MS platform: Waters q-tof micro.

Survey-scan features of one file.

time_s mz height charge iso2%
34 104.108 6.7e4 1 -
34 246.170 2.0e4 1 2
34 153.139 1.4e4 1 -
35 123.056 4.4e4 1 -
36 114.092 2.0e4 1 -
38 171.150 1.4e4 1 -
42 384.772 2.0e4 2 -
48 304.300 1.5e4 1 3
51 653.300 1.2e4 - -
51 670.327 2.7e4 1 8
51 691.256 1.7e4 1 -
54 149.024 2.6e4 1 2
56 489.227 1.7e4 1 8
59 425.216 1.2e4 - -
62 326.379 1.4e4 1 -
63 242.285 1.3e4 1 -
67 400.342 2.6e4 1 5
69 426.358 3.0e4 1 5
71 496.340 2.8e4 1 -
72 402.359 1.7e4 1 5
73 522.356 1.4e4 1 7
73 695.361 2.5e4 1 13
73 659.288 2.4e4 1 9
73 637.306 1.8e5 1 8
73 682.364 7.0e4 1 9
73 654.333 6.5e4 1 8
73 675.262 2.9e4 1 15
82 270.316 1.2e4 1 -
85 563.418 1.3e6 1 6
85 184.074 1.3e5 1 1
85 585.400 1.1e5 1 7
85 1147.811 3.8e4 1 21
85 1125.829 1.8e4 1 24
86 601.374 3.3e4 1 -
94 524.371 1.7e4 1 6
97 431.385 1.2e4 1 -
97 228.196 2.2e4 1 -
97 250.178 1.4e4 1 -
97 424.282 1.5e4 1 10
97 408.308 1.5e4 1 7
97 175.149 1.4e4 1 -
98 369.384 2.2e4 1 -
100 385.379 2.2e4 1 -
103 228.196 1.6e4 1 -
103 175.149 1.3e4 1 -
108 538.387 2.4e4 1 6
132 413.266 4.8e4 1 5
132 429.240 3.7e4 1 11
133 149.024 7.8e4 1 1
133 391.284 2.8e4 1 -
133 803.543 1.2e4 1 12
136 393.298 1.6e4 - -
147 955.572 1.8e4 1 28
148 748.551 1.2e4 1 14
162 338.343 3.6e5 1 3
162 675.677 5.9e4 1 12
162 321.316 3.2e4 1 3
163 360.325 2.2e4 1 4
165 722.534 1.2e4 1 12
174 650.477 1.5e4 1 9
179 750.564 4.3e4 1 15
181 748.550 1.4e4 1 -
183 776.580 5.6e4 1 13
192 779.543 1.2e4 - -
193 878.570 1.2e4 1 20
196 636.497 3.3e4 1 8
197 680.523 2.1e4 1 9
202 750.563 5.8e4 1 12
204 778.538 3.5e4 1 -
204 702.507 1.5e4 1 -
204 854.570 5.9e4 1 19
205 880.585 2.3e4 1 19
205 776.578 1.3e4 - -
206 728.522 5.8e4 1 12
207 804.553 1.5e5 1 15
207 826.536 2.4e4 1 16
210 750.564 1.6e4 1 -
212 697.526 5.6e4 1 9
212 713.500 1.4e4 1 -
212 675.544 3.6e5 1 10
212 812.524 1.4e4 1 22
213 678.507 3.2e5 1 10
213 700.490 3.5e4 1 -
213 852.556 1.5e4 1 -
213 830.571 1.2e5 1 16
215 726.506 4.3e4 1 -
215 762.510 1.8e4 1 -
215 742.480 1.2e4 - -
215 754.539 1.0e5 1 13
215 723.543 4.9e4 1 11
215 859.536 3.3e4 1 14
215 876.561 1.4e4 1 -
216 704.524 8.8e5 1 10
216 599.505 7.6e4 1 10
216 549.490 1.6e4 - -
216 701.561 8.7e5 1 10
216 184.074 1.9e4 - -
216 856.587 5.8e4 1 18
217 882.602 1.5e4 1 16
217 802.538 1.4e4 1 -
217 907.533 1.4e4 1 19
217 885.550 1.4e5 1 15
217 575.505 8.4e4 1 10
217 902.577 7.6e4 1 19
217 835.535 2.7e4 1 -
217 651.534 1.4e4 1 -
218 625.520 3.2e5 1 10
218 780.555 3.8e5 1 13
219 730.539 1.7e6 1 10
219 730.811 1.5e4 1 -
219 385.348 3.3e6 1 4
219 769.686 7.4e4 1 20
219 385.663 5.6e4 1 -
219 385.819 1.9e4 1 -
219 367.336 1.4e4 1 -
222 726.506 2.1e4 1 -
222 788.526 1.9e4 1 -
222 792.554 1.8e4 1 -
223 768.496 1.6e4 1 27
223 752.521 5.7e4 1 -
224 602.524 1.2e4 1 -
224 828.553 2.1e4 1 -
224 861.550 1.3e4 1 14
224 806.571 3.3e5 1 14
224 601.520 3.1e4 - -
225 832.587 7.1e4 1 16
225 818.570 2.6e4 1 -
225 692.524 1.3e4 1 -
225 756.555 9.2e5 1 12
226 778.537 5.3e4 1 -
226 794.513 1.6e4 1 24
226 677.560 5.0e4 1 11
227 738.510 2.0e4 1 29
227 802.537 2.4e4 1 18
227 688.495 1.2e4 1 12
230 882.601 3.2e4 1 19
232 711.541 3.2e4 1 -
232 689.559 3.8e5 1 10
232 856.585 1.9e4 1 -
232 339.290 1.6e4 - -
232 692.523 1.4e5 1 10
232 627.535 3.9e4 1 13
232 887.565 1.7e4 1 20
232 184.074 1.3e4 - -
233 858.601 2.5e4 - -
233 613.519 1.4e4 1 13
233 820.524 1.2e4 1 25
233 782.569 4.8e5 1 -
233 804.552 3.6e4 1 -
234 768.554 5.3e4 1 14
235 718.539 3.7e5 1 11
235 740.521 3.3e4 1 -
235 686.511 1.4e4 1 -
235 664.528 1.4e5 1 9
236 738.509 3.2e4 1 -
236 820.585 2.4e4 1 18
236 794.570 8.4e4 1 16
237 1194.822 7.7e4 1 37
237 740.550 3.0e4 - -
237 744.556 3.8e5 1 12
237 767.546 1.8e4 - -
237 703.577 1.1e5 1 10
238 764.526 5.8e4 1 -
238 766.549 5.2e4 - -
238 767.567 2.2e4 - -
238 691.550 2.1e4 1 -
240 840.557 1.7e4 1 24
240 716.559 3.6e4 1 -
240 911.565 1.6e4 1 -
240 933.548 1.3e4 1 -
240 369.353 3.3e4 1 4
240 651.536 3.1e4 1 -
240 740.526 2.7e4 - -
240 854.568 5.1e4 1 16
240 714.520 2.1e4 - -
240 828.553 9.8e4 1 28
241 806.857 2.0e4 - -
241 844.528 1.9e4 1 -
241 806.570 1.8e6 1 24
241 790.554 2.7e4 - -
242 764.552 3.9e4 - -
242 858.602 7.5e4 1 18
242 730.539 3.7e5 1 -
242 765.555 2.0e4 - -
242 832.586 9.8e5 1 15
242 884.618 2.8e4 1 21
243 752.524 2.8e4 1 -
243 870.544 1.4e4 1 -
243 601.520 2.9e4 1 -
243 653.550 2.4e4 1 12
243 722.514 1.3e4 1 -
244 779.550 1.6e4 - -
244 719.551 1.6e4 - -
244 770.570 1.6e5 1 14
244 627.535 9.7e4 1 12
244 887.566 3.8e4 1 16
244 904.592 2.1e4 1 23
244 793.573 1.3e4 - -
245 702.523 1.2e4 - -
246 691.571 3.0e4 1 11
